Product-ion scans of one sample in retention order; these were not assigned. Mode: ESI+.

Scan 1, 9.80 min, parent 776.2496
[207.0347, 7] [223.0642, 18] [266.9994, 23] [281.0506, 45] [297.0821, 10] [312.3262, 45] [341.0179, 46] [355.0708, 100] [371.1001, 77] [415.0324, 7] [429.0871, 40] [445.1192, 32] [503.1098, 18] [741.1797, 10]

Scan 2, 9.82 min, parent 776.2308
[207.0332, 8] [223.0645, 16] [267.0011, 17] [281.0517, 44] [297.0785, 9] [338.3472, 7] [341.0182, 37] [355.0696, 100] [371.1017, 62] [429.0854, 46] [445.1184, 34] [503.1016, 23] [741.1968, 10] [776.2276, 24]

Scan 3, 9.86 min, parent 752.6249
[86.0963, 5] [245.1846, 33] [397.3592, 9] [449.3744, 13] [466.3998, 8] [562.4421, 11] [580.4641, 15] [580.4846, 9] [602.4485, 18] [693.5491, 52] [693.5871, 7] [715.5264, 17] [717.4743, 8] [752.6192, 100]

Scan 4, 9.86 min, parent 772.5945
[80.0501, 14] [245.1840, 27] [417.3752, 6] [449.3731, 29] [466.4041, 6] [665.6063, 12] [693.5152, 10] [693.5583, 100] [719.5249, 6] [737.5226, 6] [737.5848, 7] [737.6165, 9] [752.5030, 8] [755.6125, 9]

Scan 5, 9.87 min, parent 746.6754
[355.2981, 8] [367.3010, 5] [381.3618, 4] [384.3246, 42] [401.3514, 36] [429.3806, 3] [665.5948, 100] [666.6144, 7] [683.6031, 23] [693.6490, 11] [701.6132, 49] [711.6251, 3] [746.6662, 8]

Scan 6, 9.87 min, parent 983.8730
[384.3263, 24] [401.3531, 25] [665.5950, 100] [666.5904, 5] [683.5860, 6] [683.5986, 3] [683.6151, 10] [947.8306, 8] [965.8495, 12] [965.8810, 5]

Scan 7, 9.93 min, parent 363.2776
[106.0616, 2] [111.0463, 3] [118.0645, 3] [131.0729, 3] [146.0980, 9] [155.0625, 3] [155.0792, 3] [170.0931, 9] [171.1043, 13] [173.0807, 4] [186.1272, 47] [188.1415, 4] [346.1605, 16] [363.2763, 100]

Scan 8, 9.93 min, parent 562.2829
[81.0731, 5] [101.0606, 4] [129.0563, 9] [155.0715, 14] [173.0812, 37] [173.0931, 5] [217.0987, 6] [227.1296, 5] [345.1582, 22] [417.2085, 4] [544.4225, 7] [545.2617, 100] [545.2932, 12] [562.2856, 33]

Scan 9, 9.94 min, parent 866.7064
[579.4608, 100] [580.4709, 3] [707.5865, 7] [707.6136, 13] [866.7079, 17]

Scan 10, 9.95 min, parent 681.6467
[100.1126, 4] [364.3550, 11] [381.3823, 37] [645.6224, 100] [663.6320, 28] [681.6414, 50]

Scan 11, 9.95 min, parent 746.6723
[381.3845, 15] [384.3226, 41] [401.3515, 38] [645.6250, 4] [665.5942, 100] [666.5960, 5] [683.6079, 30] [693.6295, 4] [701.5643, 3] [701.6166, 53] [746.6674, 11]

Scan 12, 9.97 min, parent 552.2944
[105.0711, 31] [107.0491, 40] [133.0660, 77] [145.0650, 38] [147.0827, 34] [163.0748, 100] [181.0872, 30] [193.0872, 25] [251.1087, 23] [307.1336, 21] [325.1529, 23] [343.1602, 25] [517.4527, 22] [552.2899, 57]

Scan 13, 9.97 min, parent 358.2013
[46.0673, 39] [79.0560, 5] [80.0511, 100] [81.0711, 11] [116.9683, 26] [341.0975, 56]

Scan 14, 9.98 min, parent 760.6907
[353.2902, 4] [355.2942, 5] [384.3286, 48] [401.3529, 28] [665.5917, 100] [683.5963, 30] [701.6136, 54] [707.5249, 6] [725.5721, 7]

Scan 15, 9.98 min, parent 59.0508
[41.0422, 8] [42.0132, 10] [43.0208, 100]

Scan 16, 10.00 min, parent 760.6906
[355.2949, 8] [384.3256, 60] [401.3503, 37] [665.5946, 100] [683.6048, 25] [701.6182, 59] [702.6270, 3] [760.6932, 11]

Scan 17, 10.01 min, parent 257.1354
[88.9375, 5] [154.9814, 4] [257.1339, 100]

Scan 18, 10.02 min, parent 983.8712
[384.3085, 4] [384.3275, 13] [401.3530, 24] [665.5915, 100] [665.6357, 7] [683.6005, 6] [683.6257, 8] [947.8228, 5] [947.9097, 5] [965.8573, 12] [965.8903, 9] [983.8652, 79]

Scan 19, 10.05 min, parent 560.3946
[75.0465, 5] [80.0499, 4] [95.0893, 4] [114.1321, 6] [136.1087, 5] [151.1083, 20] [151.1179, 5] [375.2484, 100] [375.2654, 25] [377.4129, 8] [525.4412, 13] [525.4671, 24] [543.4074, 10] [543.4716, 13]

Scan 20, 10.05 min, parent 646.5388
[81.0717, 4] [97.1018, 8] [107.0881, 4] [123.1215, 4] [131.0791, 5] [159.1137, 5] [313.2760, 36] [355.2749, 34] [593.5054, 64] [611.5168, 100] [629.4598, 41]

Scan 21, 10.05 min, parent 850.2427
[223.0640, 17] [266.9963, 28] [281.0500, 28] [341.0163, 17] [341.0311, 7] [355.0679, 100] [371.1038, 46] [371.1255, 5] [384.3233, 5] [429.0856, 45] [445.1206, 34] [463.1222, 11] [503.1093, 21] [815.1955, 18]

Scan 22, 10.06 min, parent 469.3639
[109.0992, 2] [165.0910, 3] [170.9984, 2] [175.1522, 1] [329.1740, 21] [469.3614, 100]

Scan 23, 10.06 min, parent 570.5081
[81.0732, 17] [95.0852, 6] [97.1028, 10] [107.0515, 18] [133.0628, 28] [159.0834, 8] [181.0867, 9] [253.2133, 44] [263.2307, 14] [410.3472, 9] [535.4638, 98] [552.4905, 100] [553.4711, 10] [553.4994, 15]

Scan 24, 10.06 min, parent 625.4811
[111.0445, 21] [135.1158, 15] [181.1224, 72] [301.1778, 55] [308.3010, 13] [397.3344, 14] [423.3616, 48] [425.3339, 19] [589.5468, 20] [590.4778, 63] [590.5217, 31] [607.5198, 100] [607.5781, 13] [625.4743, 97]

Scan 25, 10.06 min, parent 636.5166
[159.1190, 5] [173.1346, 8] [175.1485, 6] [334.2323, 5] [395.3766, 60] [413.3586, 21] [413.3817, 50] [507.4063, 13] [583.4786, 28] [600.5121, 14] [601.4401, 14] [601.4730, 21] [618.4451, 18] [636.5229, 100]

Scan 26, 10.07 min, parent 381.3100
[94.0645, 29] [109.1060, 9] [136.1111, 22] [157.1003, 14] [213.0993, 28] [255.1546, 100] [297.1919, 87] [339.2411, 98] [381.3134, 21]

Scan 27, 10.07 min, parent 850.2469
[223.0633, 8] [266.9976, 13] [281.0509, 26] [297.0802, 8] [341.0173, 28] [355.0677, 100] [371.1005, 57] [415.0346, 6] [429.0868, 27] [445.1173, 31] [503.1063, 9] [519.1429, 5] [815.2177, 12] [850.2453, 47]

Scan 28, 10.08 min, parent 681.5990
[100.1134, 5] [364.3582, 12] [381.3849, 40] [645.6285, 100] [663.6380, 24] [679.5693, 16]

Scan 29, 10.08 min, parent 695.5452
[364.3609, 8] [364.3866, 2] [381.3822, 24] [621.3752, 2] [645.6155, 5] [645.6499, 4] [660.4138, 2] [660.6062, 2] [677.5287, 2] [677.5754, 7] [681.5424, 2] [681.5753, 13] [681.6201, 4] [695.5455, 100]

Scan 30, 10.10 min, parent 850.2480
[73.0485, 6] [207.0346, 5] [223.0625, 10] [266.9970, 13] [281.0507, 22] [341.0191, 38] [355.0702, 100] [371.1017, 57] [415.0363, 10] [429.0852, 38] [445.1181, 29] [503.1090, 13] [815.2122, 22] [850.2439, 39]

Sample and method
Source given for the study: unidentified soil organisms
Mass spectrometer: TripleTOF 5600
Method: positive mode, TripleTOF 5600
Material: soil
Data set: Nitrogen deposition soil samples
Accession: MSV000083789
